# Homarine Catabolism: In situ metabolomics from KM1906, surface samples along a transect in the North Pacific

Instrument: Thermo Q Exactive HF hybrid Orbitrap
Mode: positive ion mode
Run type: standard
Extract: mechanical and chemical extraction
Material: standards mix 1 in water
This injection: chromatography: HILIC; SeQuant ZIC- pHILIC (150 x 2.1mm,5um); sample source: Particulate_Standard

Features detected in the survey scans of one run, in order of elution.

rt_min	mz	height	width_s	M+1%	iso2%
12.42	159.076	2.5e4	7	-	-
12.42	108.081	2.4e4	7	-	-
12.42	172.097	2.4e4	10	-	-
12.43	96.045	5.7e4	17	-	-
12.43	137.057	3.6e4	19	-	-
12.45	96.056	5.5e4	12	-	-
12.45	120.056	4.5e4	15	-	-
12.45	109.101	3.4e4	56	-	-
12.45	439.995	2.7e4	38	-	-
12.45	246.079	2.6e4	12	-	-
12.46	61.048	3.7e4	38	-	-
12.46	101.108	2.8e4	41	-	-
12.46	195.088	2.6e4	15	-	-
12.46	123.117	2.4e4	12	-	-
12.48	181.122	2.6e4	9	-	-
12.48	105.070	2.4e4	5	-	-
12.49	213.077	3.5e4	31	-	-
12.49	142.996	3.1e4	30	-	-
12.49	85.077	2.9e4	5	-	-
12.49	542.941	2.8e4	11	-	-
12.49	212.938	2.7e4	11	-	-
12.51	67.042	3.3e4	44	-	-
12.51	136.043	2.5e4	5	-	-
12.52	260.009	4.6e4	36	-	-
12.52	101.028	3.4e4	25	-	-
12.52	376.965	3.3e4	26	-	-
12.52	166.050	2.7e4	6	-	-
12.54	126.066	2.5e4	45	-	-
12.54	415.982	2.4e4	9	-	-
12.54	99.067	2.4e4	6	-	-
12.57	229.199	3.9e4	44	-	-
12.57	172.152	3.6e4	42	-	-
12.57	224.037	3.5e4	40	-	-
12.57	84.081	3.3e4	24	-	-
12.57	144.052	3.3e4	71	-	-
12.58	323.056	3.1e4	12	-	-
12.60	492.324	4.5e4	27	-	-
12.60	83.038	3.5e4	33	-	-
12.60	204.123	3.0e4	29	-	-
12.60	375.116	2.9e4	8	-	-
12.60	80.980	2.8e4	17	-	-
12.60	350.017	2.4e4	8	-	-
12.61	104.049	3.3e4	10	-	-
12.61	60.067	2.8e4	12	-	-
12.63	242.020	3.4e4	35	-	-
12.63	129.102	2.9e4	5	-	-
12.63	438.998	2.6e4	30	-	-
12.64	201.018	3.1e4	53	-	-
12.64	167.107	3.0e4	7	-	-
12.64	211.097	2.6e4	39	-	-
12.64	138.066	2.4e4	7	-	-
12.66	118.089	3.2e4	8	-	-
12.66	105.070	2.4e4	10	-	-
12.67	73.532	1.0e5	90	-	-
12.67	198.185	3.6e4	81	-	-
12.67	219.989	3.1e4	9	-	-
12.67	239.964	2.9e4	44	-	-
12.67	205.086	2.6e4	17	-	-
12.67	355.934	2.6e4	6	-	-
12.69	122.024	1.0e5	19	-	-
12.69	113.071	2.9e4	31	-	-
12.69	164.136	2.7e4	8	-	-
12.71	107.061	9.3e4	9	-	-
12.71	77.039	4.8e4	23	-	-
12.71	131.118	3.6e4	137	-	-
12.71	396.395	3.0e4	33	-	-
12.71	496.918	2.9e4	22	-	-
12.72	169.026	5.6e4	16	-	-
12.72	227.269	5.2e4	21	-	-
12.72	311.996	3.7e4	19	-	-
12.72	135.102	3.4e4	48	-	-
12.72	180.073	3.4e4	14	-	-
12.72	66.035	2.5e4	35	-	-
12.74	185.056	4.9e4	9	-	-
12.74	142.123	2.7e4	12	-	-
12.74	98.097	2.6e4	26	-	-
12.75	272.052	7.1e4	20	-	-
12.75	124.004	7.1e4	42	-	-
12.75	102.128	3.4e4	150	-	-
12.75	151.096	3.0e4	10	-	-
12.75	227.212	2.8e4	38	-	-
12.75	108.081	2.5e4	19	-	-
12.77	190.011	4.5e4	17	-	-
12.77	144.138	3.9e4	146	-	-
12.77	101.028	3.3e4	7	-	-
12.77	95.546	2.9e4	9	-	-
12.77	98.990	2.9e4	9	-	-
12.77	139.050	2.6e4	9	-	-
12.77	254.999	2.5e4	4	-	-
12.78	135.055	1.1e5	20	-	-
12.78	107.061	9.3e4	11	-	-
12.78	213.087	6.9e4	18	-	-
12.78	264.975	4.1e4	18	-	-
12.78	150.019	4.1e4	18	-	-
12.78	230.085	2.7e4	7	-	-
12.78	216.096	2.6e4	5	-	-
12.78	101.060	2.4e4	5	-	-
12.78	197.995	2.4e4	9	-	-
12.80	265.013	7.2e4	17	-	-
12.80	304.993	5.6e4	21	-	-
12.80	122.027	5.0e4	39	-	-
12.80	227.263	4.0e4	15	-	-
12.80	216.005	3.8e4	47	-	-
12.80	187.126	2.7e4	5	-	-
12.80	397.972	2.7e4	29	-	-
12.81	289.033	5.3e4	16	-	-
12.81	396.037	2.7e4	14	-	-
12.83	103.087	3.7e4	84	-	-
12.83	137.056	2.7e4	8	-	-
12.83	120.056	2.7e4	5	-	-
12.83	102.536	2.7e4	10	-	-
12.83	308.990	2.6e4	12	-	-
12.83	267.976	2.5e4	13	-	-
12.84	411.989	5.4e4	8	-	-
12.84	230.248	2.9e4	25	-	-
12.84	99.041	2.4e4	23	-	-
12.86	170.033	7.9e4	20	-	-
12.86	178.123	4.0e4	25	-	-
12.86	501.914	3.7e4	32	-	-
12.86	245.008	3.1e4	24	-	-
12.86	172.116	2.6e4	8	-	-
12.86	329.964	2.5e4	7	-	-
12.86	159.061	2.5e4	8	-	-
12.86	73.065	2.4e4	16	-	-
12.86	298.097	2.4e4	5	-	-
12.86	247.960	2.4e4	7	-	-
12.89	122.547	8.3e4	5	-	-
12.89	212.165	3.0e4	12	-	-
12.89	241.004	2.7e4	20	-	-
12.89	542.940	2.5e4	15	-	-
12.90	438.998	3.4e4	17	-	-
12.90	415.982	3.2e4	12	-	-
12.90	125.090	2.8e4	29	-	-
12.90	240.142	2.8e4	30	-	-
12.90	119.036	2.7e4	34	-	-
12.90	288.289	2.4e4	7	-	-
12.92	198.025	4.3e4	15	-	-
12.92	101.028	3.7e4	16	-	-
12.92	193.046	3.2e4	8	-	-
12.92	183.033	3.2e4	62	-	-
12.92	114.066	3.1e4	8	-	-
12.92	239.051	3.0e4	9	-	-
12.92	126.066	2.9e4	7	-	-
12.92	283.019	2.7e4	19	-	-
12.92	272.143	2.6e4	15	-	-
12.95	120.066	2.5e4	10	-	-
12.95	354.051	2.4e4	9	-	-
12.96	243.026	6.5e4	25	-	-
12.96	278.064	3.4e4	10	-	-
12.99	261.037	3.5e4	7	-	-
13.01	154.948	3.8e4	28	-	-
13.01	310.044	3.1e4	8	-	-
13.01	203.007	2.9e4	16	-	-
13.01	88.051	2.7e4	29	-	-
13.01	201.017	2.4e4	9	-	-
13.03	357.098	4.6e4	32	-	-
13.03	285.030	3.9e4	55	-	-
13.03	99.041	3.5e4	13	-	-
13.03	80.980	2.9e4	27	-	-
13.03	212.986	2.8e4	9	-	-
13.03	164.136	2.6e4	8	-	-
13.04	234.001	6.7e4	37	-	-
13.04	140.011	5.7e4	40	-	-
13.04	142.048	2.8e4	35	-	-
13.06	140.997	5.7e4	152	-	-
13.06	216.096	4.8e4	10	-	-
13.06	72.045	3.3e4	57	-	-
13.06	394.006	2.6e4	10	-	-
13.07	62.982	2.5e4	17	-	-
13.09	74.033	2.8e4	8	-	-
13.09	454.961	2.4e4	7	-	-
13.10	275.028	5.8e4	28	-	-
13.10	143.067	4.5e4	41	-	-
13.10	193.046	3.2e4	11	-	-
13.10	159.062	2.7e4	40	-	-
13.10	100.040	2.6e4	13	-	-
13.12	140.037	5.7e4	51	-	-
13.12	101.028	4.2e4	15	-	-
13.13	171.005	1.2e5	36	-	-
13.13	171.138	3.2e4	98	-	-
13.13	180.073	3.0e4	12	-	-
13.13	153.091	2.4e4	26	-	-
13.15	105.070	2.7e4	10	-	-
13.15	222.057	2.5e4	7	-	-
13.16	85.051	7.8e4	5	-	-
13.16	97.040	6.7e4	31	-	-
13.16	96.056	6.4e4	11	-	-
13.16	136.062	6.0e4	19	-	-
13.16	159.022	5.2e4	18	-	-
13.16	275.142	3.6e4	57	-	-
13.16	84.081	3.1e4	6	-	-
13.16	113.046	2.7e4	12	-	-
13.16	171.102	2.5e4	14	-	-
13.18	120.056	4.9e4	11	-	-
13.18	137.057	4.7e4	6	-	-
13.18	271.274	4.3e4	77	-	-
13.18	84.056	3.4e4	16	-	-
13.18	352.980	3.3e4	59	-	-
13.18	355.934	2.6e4	22	-	-
13.18	97.051	2.5e4	5	-	-
13.18	111.067	2.4e4	13	-	-
13.18	63.058	2.4e4	27	-	-
13.19	105.045	3.5e4	18	-	-
13.19	134.999	3.3e4	35	-	-
13.19	199.053	3.1e4	27	-	-
13.21	359.139	7.1e4	25	-	-
13.21	125.107	3.4e4	8	-	-
13.21	373.093	3.1e4	19	-	-
13.21	112.087	2.5e4	8	-	-
13.21	212.938	2.4e4	9	-	-
13.22	179.054	2.7e4	16	-	-
13.22	172.116	2.6e4	22	-	-
13.22	167.107	2.6e4	7	-	-
13.24	227.260	4.9e4	25	-	-
13.24	323.057	3.0e4	5	-	-
13.25	105.034	3.7e4	45	-	-
13.25	315.007	3.1e4	22	-	-
13.25	228.019	3.0e4	30	-	-
13.25	122.687	2.7e4	27	-	-
13.27	354.126	6.4e4	16	-	-
13.27	234.134	2.4e4	9	-	-
13.28	542.940	3.7e4	34	-	-
13.28	198.149	2.5e4	5	-	-
13.28	543.941	2.4e4	11	-	-
13.30	101.028	3.4e4	10	-	-
13.30	227.212	2.8e4	7	-	-
13.30	170.154	2.8e4	16	-	-
13.31	172.152	3.9e4	14	-	-
13.31	187.126	3.0e4	20	-	-
13.31	125.090	2.7e4	18	-	-
13.31	248.170	2.6e4	24	-	-
13.33	272.143	3.9e4	45	-	-
13.33	83.039	3.3e4	12	-	-
13.33	119.036	2.7e4	27	-	-
13.33	123.117	2.6e4	24	-	-
13.33	141.014	2.4e4	22	-	-
13.36	77.039	5.1e4	36	-	-
13.36	394.007	3.9e4	24	-	-
13.36	198.185	3.1e4	83	-	-
13.36	167.061	2.6e4	16	-	-
13.36	329.964	2.5e4	7	-	-
13.36	101.060	2.4e4	26	-	-
13.36	218.003	2.3e4	14	-	-
13.38	292.133	6.3e4	16	-	-
13.38	197.995	2.7e4	10	-	-
13.38	172.097	2.6e4	6	-	-
13.38	139.050	2.5e4	7	-	-
13.39	360.180	3.5e4	42	-	-
13.41	227.183	3.4e4	14	-	-
13.41	229.199	3.3e4	24	-	-
13.41	132.077	2.9e4	28	-	-
13.41	241.004	2.6e4	5	-	-
13.41	93.045	2.6e4	46	-	-
13.42	397.972	2.8e4	11	-	-
13.42	209.153	2.6e4	11	-	-
13.42	212.986	2.5e4	5	-	-
13.42	113.071	2.4e4	22	-	-
13.44	91.030	6.0e4	11	-	-
13.44	500.949	3.5e4	52	-	-
13.44	106.038	2.5e4	15	-	-
13.45	352.980	3.9e4	37	-	-
13.45	211.097	2.6e4	9	-	-
13.47	297.049	3.7e4	25	-	-
13.47	331.036	3.2e4	15	-	-
13.47	240.142	2.7e4	19	-	-
13.47	167.107	2.7e4	19	-	-
13.48	91.030	5.7e4	29	-	-
13.48	499.952	2.5e4	13	-	-
13.48	214.971	2.5e4	39	-	-
13.51	145.934	3.3e4	12	-	-
13.51	239.964	3.0e4	24	-	-
13.51	183.035	2.6e4	5	-	-
13.53	73.532	1.0e5	20	-	-
13.53	343.154	4.3e4	19	-	-
13.53	140.067	3.5e4	90	-	-
13.53	355.934	2.4e4	6	-	-
13.54	238.988	7.6e4	35	-	-
13.54	219.989	3.0e4	21	-	-
13.54	185.077	3.0e4	8	-	-
13.54	192.061	2.8e4	5	-	-
13.54	439.995	2.7e4	53	-	-
13.54	183.079	2.7e4	10	-	-
13.54	122.970	2.6e4	5	-	-
13.54	142.996	2.5e4	14	-	-
13.54	230.084	2.4e4	7	-	-
13.56	91.543	5.3e4	12	-	-
13.56	123.113	3.0e4	5	-	-
13.56	396.395	3.0e4	17	-	-
13.56	340.348	2.9e4	13	-	-
13.56	203.007	2.4e4	21	-	-
13.56	240.986	2.4e4	10	-	-
13.57	259.122	4.2e4	41	-	-
13.57	501.914	3.6e4	29	-	-
13.57	308.990	3.5e4	76	-	-
13.57	212.938	2.8e4	5	-	-
13.57	153.091	2.6e4	20	-	-
13.57	73.065	2.5e4	21	-	-
13.59	126.035	3.6e4	88	-	-
13.59	112.076	3.5e4	20	-	-
13.59	140.082	3.2e4	9	-	-
13.59	419.316	2.8e4	13	-	-
13.59	314.147	2.7e4	13	-	-
13.59	416.979	2.6e4	6	-	-
13.60	227.256	4.4e4	25	-	-
13.60	101.028	3.7e4	19	-	-
13.60	536.166	2.4e4	6	-	-
13.62	122.687	2.6e4	44	-	-
13.63	81.045	7.9e4	16	-	-
13.63	127.039	7.7e4	11	-	-
13.63	88.051	3.3e4	54	-	-
13.63	143.040	2.9e4	5	-	-
13.63	523.895	2.9e4	8	-	-
13.65	243.026	5.7e4	16	-	-
13.65	454.961	3.4e4	36	-	-
13.66	116.071	3.9e4	114	-	-
13.66	341.104	3.5e4	26	-	-
13.66	172.116	3.1e4	16	-	-
13.66	543.941	3.0e4	6	-	-
13.66	329.964	3.0e4	15	-	-
13.66	126.066	2.8e4	9	-	-
13.66	139.050	2.8e4	7	-	-
13.66	100.040	2.5e4	6	-	-
13.69	86.097	8.3e4	49	-	-
13.69	525.896	2.5e4	6	-	-
13.71	261.037	6.1e4	24	-	-
13.71	324.033	5.7e4	29	-	-
13.71	225.016	4.4e4	6	-	-
13.71	207.005	3.9e4	35	-	-
13.71	101.108	2.8e4	36	-	-
13.71	102.536	2.7e4	8	-	-
13.71	284.295	2.6e4	5	-	-
13.71	234.185	2.6e4	22	-	-
13.72	227.252	4.0e4	12	-	-
13.72	101.028	3.5e4	19	-	-
13.74	219.989	3.5e4	20	-	-
13.74	179.054	3.0e4	7	-	-
13.74	89.060	2.4e4	28	-	-
13.75	127.039	7.6e4	18	-	-
13.75	87.056	3.3e4	17	-	-
13.75	115.087	2.7e4	16	-	-
13.77	496.918	3.4e4	54	-	-
13.77	213.077	2.9e4	26	-	-
13.77	316.000	2.7e4	11	-	-
13.77	360.181	2.7e4	8	-	-
13.77	128.107	2.6e4	29	-	-
13.77	122.970	2.5e4	10	-	-
13.77	99.988	2.5e4	15	-	-
13.78	111.092	5.7e4	40	-	-
13.78	180.073	3.4e4	31	-	-
13.78	212.938	2.8e4	13	-	-
13.78	159.065	2.6e4	34	-	-
13.80	80.980	3.4e4	29	-	-
13.80	339.264	2.8e4	9	-	-
13.80	99.041	2.8e4	26	-	-
13.81	370.991	3.2e4	35	-	-
13.83	115.095	5.6e4	27	-	-
13.83	415.982	3.3e4	25	-	-
13.83	131.118	3.2e4	10	-	-
13.83	197.995	2.7e4	34	-	-
13.83	228.019	2.6e4	27	-	-
13.83	192.062	2.6e4	8	-	-
13.83	112.076	2.5e4	25	-	-
13.84	112.062	1.1e5	24	-	-
13.84	278.063	6.1e4	32	-	-
13.84	212.986	3.6e4	25	-	-
13.84	120.056	3.3e4	24	-	-
13.86	216.095	7.0e4	52	-	-
13.86	90.526	6.4e4	25	-	-
13.86	83.018	5.9e4	16	-	-
13.86	85.051	3.6e4	9	-	-
13.86	416.978	3.4e4	15	-	-
13.86	234.134	3.0e4	13	-	-
13.86	98.097	3.0e4	60	-	-
13.86	142.996	2.7e4	25	-	-
13.86	212.165	2.4e4	7	-	-
13.87	501.914	2.8e4	15	-	-
13.89	126.066	2.8e4	21	-	-
13.90	77.039	4.9e4	35	-	-
13.90	144.102	3.2e4	11	-	-
13.92	135.102	3.5e4	25	-	-
13.92	187.126	2.8e4	15	-	-
13.92	397.972	2.4e4	16	-	-
13.95	146.117	3.4e4	7	-	-
13.95	151.096	3.0e4	44	-	-
13.95	140.082	2.8e4	48	-	-
13.95	141.014	2.7e4	14	-	-
13.95	179.054	2.5e4	23	-	-
13.95	199.053	2.5e4	35	-	-
13.96	229.199	3.0e4	26	-	-
13.96	145.934	2.6e4	8	-	-
13.96	153.091	2.6e4	7	-	-
13.96	544.939	2.6e4	24	-	-
13.96	73.066	2.4e4	5	-	-
13.98	294.206	2.5e4	10	-	-
13.98	123.117	2.4e4	17	-	-
13.99	87.056	2.4e4	8	-	-
14.01	191.164	2.5e4	35	-	-
14.01	243.016	2.4e4	20	-	-
14.03	299.981	3.3e4	25	-	-
14.04	142.048	3.9e4	36	-	-
